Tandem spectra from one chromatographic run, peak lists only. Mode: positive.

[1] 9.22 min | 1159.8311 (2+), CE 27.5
mz,intensity
597.487,999
780.554,673
721.480,620
598.492,283
575.506,241
781.557,203
722.482,154
576.507,50
465.241,37
198.090,29
184.073,20

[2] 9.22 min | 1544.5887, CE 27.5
mz,intensity
184.074,999
185.077,125
125.000,32
186.078,27

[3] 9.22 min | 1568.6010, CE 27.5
mz,intensity
184.074,999
784.588,42
125.000,31

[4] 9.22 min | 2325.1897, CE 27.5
mz,intensity
597.487,999
598.490,652
780.553,642
623.503,592
721.480,566
184.074,521
781.556,496
624.507,407
806.570,350
722.483,331
747.495,297
198.090,263
807.572,239
575.504,228
748.499,204
576.508,196
599.493,187
782.565,187
723.482,149
625.510,132
601.517,116
808.580,95
602.531,81
749.511,79
783.565,61
465.242,51
577.509,51
772.590,40
724.494,39
809.584,39
758.570,38
466.244,32
1013.668,30
450.131,27
502.335,26
603.533,25

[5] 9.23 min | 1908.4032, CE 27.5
mz,intensity
184.074,999
597.489,188
146.982,90
721.483,87
780.561,81
758.577,70
575.504,56
781.557,50
502.333,48
1525.626,44
1413.795,41
995.056,35
198.089,31
434.393,29
387.399,27
176.701,27
370.068,26
252.346,26
278.691,26
245.724,21
175.329,20

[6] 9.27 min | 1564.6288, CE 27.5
mz,intensity
146.982,999
623.503,960
597.488,954
747.496,486
721.481,454
780.554,407
806.571,363
575.505,288
184.074,263
601.521,250
624.506,147
598.489,138
198.090,131
781.555,79
722.484,79
465.240,76
748.501,70
807.571,61
602.529,39
576.512,27
188.008,26
441.242,26
109.101,23
263.238,22

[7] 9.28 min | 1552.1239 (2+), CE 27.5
mz,intensity
780.554,999
597.487,872
721.480,658
781.557,455
623.502,316
806.570,303
598.491,297
722.484,270
747.496,234
575.505,205
807.576,164
624.503,152
748.501,93
576.511,78
782.556,72
601.523,66
785.591,54
465.241,52
599.496,39
723.491,31
1538.124,30
772.594,29
784.590,28
1600.666,27
1565.158,25
808.575,25
2098.195,24
3034.150,22
478.334,22
441.236,21

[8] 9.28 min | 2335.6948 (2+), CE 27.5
mz,intensity
780.553,999
806.569,987
597.488,633
623.503,607
721.481,581
747.497,520
781.557,272
807.573,259
722.480,183
624.505,180
748.500,177
575.508,128
598.487,125
601.522,119
1564.123,101
1538.108,64
782.558,62
758.570,59
808.572,59
798.602,55
465.236,52
1565.123,47
2508.936,40
723.487,36
576.513,36
1408.835,33
876.392,33
1691.368,32
594.626,30
711.883,28
443.324,27

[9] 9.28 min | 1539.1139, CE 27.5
mz,intensity
146.982,999
597.488,937
598.491,515
721.480,432
780.554,357
722.485,261
781.559,258
184.074,252
575.507,216
576.507,115
198.090,99
465.235,59
597.392,39
1460.627,31
623.512,30
1168.329,29
332.774,29
240.121,29
441.238,26
381.115,26
668.693,25
435.807,25
1303.699,24
1477.772,23
260.336,22
346.563,21
245.228,21
115.152,21
170.527,20
206.037,20

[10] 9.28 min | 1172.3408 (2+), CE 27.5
mz,intensity
597.487,999
780.555,747
721.480,722
623.503,608
806.571,413
598.490,345
747.496,315
781.559,272
575.506,254
722.483,236
624.508,161
807.572,136
601.520,112
748.498,111
576.509,81
465.239,51
602.526,47
198.089,46
780.413,40
721.353,38
2262.300,33
722.358,28
623.604,26
808.572,26
184.073,25
1539.211,24
1045.032,23
504.349,21

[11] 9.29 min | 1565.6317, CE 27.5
mz,intensity
184.074,999
146.982,689
597.487,489
623.503,484
598.490,321
624.506,292
721.480,215
747.495,210
780.554,190
806.571,176
722.484,166
781.557,163
807.571,153
748.500,151
601.521,132
575.505,123
198.090,107
576.507,75
602.523,75
625.507,56
465.239,42
808.578,42
782.570,38
599.500,32
749.512,31
502.333,30
147.986,23
125.000,23
723.493,22

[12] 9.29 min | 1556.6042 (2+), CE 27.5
mz,intensity
502.332,999
806.568,743
807.569,681
623.501,673
747.496,657
780.553,543
1177.825,519
597.490,516
1177.325,505
1556.600,490
781.561,417
624.510,390
748.499,347
721.480,314
575.508,286
601.521,253
503.339,244
722.494,240
758.576,238
598.492,225
504.343,213
1571.169,201
770.570,195
478.327,190
2483.392,190
782.569,185
1441.413,183
500.286,177
745.359,162
772.586,159
749.511,157
502.689,135
395.362,128
275.573,118
271.726,112

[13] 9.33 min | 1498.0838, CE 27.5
mz,intensity
184.074,999
758.572,40
125.000,36

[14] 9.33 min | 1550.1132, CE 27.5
mz,intensity
184.074,999
784.589,42
125.000,31

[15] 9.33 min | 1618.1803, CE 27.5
mz,intensity
184.074,999
597.489,144
146.982,130
598.493,90
722.488,63
721.485,58
780.557,48
185.077,41
575.505,40
781.564,35
576.506,30
1134.622,30
198.090,29
541.505,26
845.654,23
273.220,23
125.000,21

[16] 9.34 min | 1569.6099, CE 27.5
mz,intensity
184.074,999
185.077,65
125.000,31
784.587,26
785.591,26

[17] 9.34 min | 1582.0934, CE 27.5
mz,intensity
184.074,999
146.981,120
623.505,111
502.331,81
504.349,69
185.078,69
601.523,44
747.508,43
198.089,43
624.509,41
806.565,40
597.482,39
416.948,37
818.937,36
260.504,27
125.000,25
153.749,22
123.891,20

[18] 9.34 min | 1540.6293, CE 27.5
mz,intensity
184.074,999
146.982,84
597.490,45
598.491,40
125.000,32
198.090,26
780.551,25
782.558,23
781.552,23
721.476,23
758.565,21

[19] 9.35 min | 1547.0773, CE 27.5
mz,intensity
184.074,999
146.982,230
185.078,172
623.503,148
597.487,132
186.078,122
624.508,99
747.500,82
598.494,80
806.570,64
748.503,59
721.474,56
807.581,44
781.560,42
507.406,41
722.490,36
1345.307,35
835.532,35
507.332,34
802.434,33
125.000,28
375.538,25

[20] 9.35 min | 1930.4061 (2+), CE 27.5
mz,intensity
780.552,999
597.488,674
721.481,577
806.562,469
623.508,299
747.501,255
781.554,195
1193.567,185
575.502,155
784.596,148
933.096,142
807.572,127
759.570,126
799.055,123
476.213,99
318.532,95

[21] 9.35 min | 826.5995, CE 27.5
mz,intensity
184.074,999
91.951,204
86.097,46
104.108,27
486.973,26

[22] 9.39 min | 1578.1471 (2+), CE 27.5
mz,intensity
806.569,999
623.503,985
747.496,658
597.484,521
807.576,469
780.550,438
624.507,433
599.505,381
600.510,348
721.480,338
748.503,334
781.561,298
722.484,225
601.521,189
313.275,186
598.495,176
758.582,126
575.503,125
820.588,76
1516.738,76
602.527,75
1723.896,72
647.496,60
317.971,53

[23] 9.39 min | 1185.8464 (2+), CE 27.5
mz,intensity
623.502,999
806.568,681
747.496,574
597.486,533
780.553,399
721.479,320
624.504,256
748.501,217
601.525,216
807.568,192
598.494,133
781.558,111
722.485,104
575.505,101
465.239,71
1648.656,43
198.089,43
1027.903,42
602.530,40
779.329,38
576.507,37
465.855,31
377.141,30
462.989,29
173.637,27
189.917,23

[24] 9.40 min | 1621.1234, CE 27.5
mz,intensity
184.074,999
784.590,35
124.999,31

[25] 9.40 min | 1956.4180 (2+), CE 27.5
mz,intensity
780.556,999
806.569,893
623.501,630
597.487,523
747.496,517
721.477,431
781.550,336
807.575,264
624.510,231
748.501,200
598.494,171
601.520,152
575.501,131
621.486,116
2968.513,108
722.481,102
1036.895,98
3032.405,97
1473.245,92
410.871,81
870.587,81
592.532,78
616.567,76
369.263,75
556.065,72
483.199,69
452.695,68
385.621,58

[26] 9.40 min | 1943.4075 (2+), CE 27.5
mz,intensity
780.554,999
597.486,655
806.569,646
623.502,605
721.485,538
747.492,390
781.551,330
722.487,285
598.492,232
807.578,225
575.505,141
748.507,139
624.507,135
775.598,111
2538.453,110
601.523,85
403.080,77
602.531,75
449.151,72
477.010,64
387.616,61
313.277,60

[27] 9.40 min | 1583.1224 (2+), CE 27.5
mz,intensity
780.557,999
806.564,815
597.485,744
747.492,741
623.504,723
781.553,711
807.583,628
2797.975,592
1707.396,490
1382.223,477
624.503,470
721.482,467
748.500,450
570.212,443
598.488,432
830.576,386
415.424,383
422.659,364
493.224,362
357.723,323
288.568,314

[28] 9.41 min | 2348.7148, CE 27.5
mz,intensity
623.504,999
184.074,962
780.558,538
597.489,537
806.571,496
747.496,472
2091.888,258
198.089,254
721.472,243
598.496,232
781.550,202
624.513,191
575.508,189
745.839,149
353.859,146
337.825,122
168.198,113
161.453,95

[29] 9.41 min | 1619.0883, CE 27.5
mz,intensity
184.074,999
146.982,181
597.492,123
781.557,71
623.505,66
598.495,61
722.491,55
721.485,55
1407.267,54
576.510,54
575.506,54
516.125,48
843.783,48
1083.583,43
241.123,32
269.508,30
185.077,30
183.145,25
124.693,25
140.442,24
130.385,21

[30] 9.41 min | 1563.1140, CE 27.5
mz,intensity
184.074,999
146.982,591
597.487,441
623.502,331
721.483,254
780.556,249
598.491,187
621.490,164
747.495,135
624.506,121
198.090,121
806.560,110
185.076,101
575.512,98
592.535,98
722.477,97
622.490,94
781.568,88
822.526,86
702.238,81
745.486,79
601.526,77
593.541,77
589.380,71
688.544,70
352.878,67
240.844,55
219.001,53
195.819,46
178.563,44
139.155,40
119.689,35

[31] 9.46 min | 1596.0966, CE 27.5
mz,intensity
184.074,999
185.077,115
146.982,37
186.078,37
125.000,30
647.506,28
592.529,21

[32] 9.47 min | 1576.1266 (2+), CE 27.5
mz,intensity
780.559,999
806.576,919
623.506,828
647.506,809
597.492,724
775.598,719
721.477,583
830.568,542
792.586,523
808.581,477
592.536,461
809.600,432
776.604,414
807.565,373
771.504,352
625.517,323
624.511,312
552.632,302
598.489,297
586.017,256

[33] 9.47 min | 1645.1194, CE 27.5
mz,intensity
184.074,999
146.982,39
755.750,37
856.919,37
466.784,33
488.888,31
677.339,30
125.000,29
350.200,27
253.427,26
114.211,21
232.309,20

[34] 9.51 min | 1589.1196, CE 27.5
mz,intensity
184.074,999
146.982,166
647.506,154
648.502,117
597.488,80
185.077,78
771.497,71
198.088,58
830.569,57
624.510,55
623.504,50
598.494,41
772.503,40
592.529,34
807.570,31
125.000,24
437.327,21
552.351,21

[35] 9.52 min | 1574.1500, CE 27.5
mz,intensity
184.074,999
146.981,109
185.078,65
647.504,59
592.537,50
1348.745,45
775.606,41
800.882,41
716.516,37
623.506,37
281.815,33
481.502,32
272.809,30
459.075,30
206.901,23
203.175,22
146.991,22

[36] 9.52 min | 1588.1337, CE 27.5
mz,intensity
184.074,999
647.504,139
146.982,131
597.488,62
771.501,58
623.508,53
185.078,41
648.509,37
830.565,34
198.090,32
780.562,29
747.501,27
125.000,22
625.517,22
592.534,20

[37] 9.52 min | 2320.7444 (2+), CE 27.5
mz,intensity
806.575,999
784.588,850
4178.349,777
507.522,735
623.505,629
780.570,604
1600.140,550

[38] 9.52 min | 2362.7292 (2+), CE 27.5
mz,intensity
775.600,999
747.493,981
623.513,929
647.502,835
2850.537,768
784.583,715
771.488,678
807.578,650
808.597,649
2383.045,627
1163.515,532
1242.697,528
647.188,500
612.775,483
867.061,483
780.550,466
1083.554,445

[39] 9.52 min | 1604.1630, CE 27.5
mz,intensity
184.074,999
575.505,247
576.507,191
647.503,81
623.504,62
146.982,59
125.000,49
198.090,41
1602.170,35
552.347,34
1602.634,32
507.390,30
185.078,28
983.558,26
223.329,21
238.993,21

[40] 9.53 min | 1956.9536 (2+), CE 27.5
mz,intensity
784.587,999
808.584,679
623.503,592
647.511,589
806.573,589
747.490,557
785.588,519
624.507,510
1466.353,410
771.502,409
597.870,394
807.563,369
396.566,343
673.062,330
420.947,327
282.262,292
439.329,291
447.953,262

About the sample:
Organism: Mus musculus
Acquired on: Thermo Q Exactive Orbitrap
Study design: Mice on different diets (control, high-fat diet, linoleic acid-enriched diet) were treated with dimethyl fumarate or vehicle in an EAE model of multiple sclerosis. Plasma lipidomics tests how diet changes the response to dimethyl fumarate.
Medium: linoleic acid-enriched diet
Treatment: vehicle
Material: blood plasma
Run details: diet: LA; sample source: Plasma
Title: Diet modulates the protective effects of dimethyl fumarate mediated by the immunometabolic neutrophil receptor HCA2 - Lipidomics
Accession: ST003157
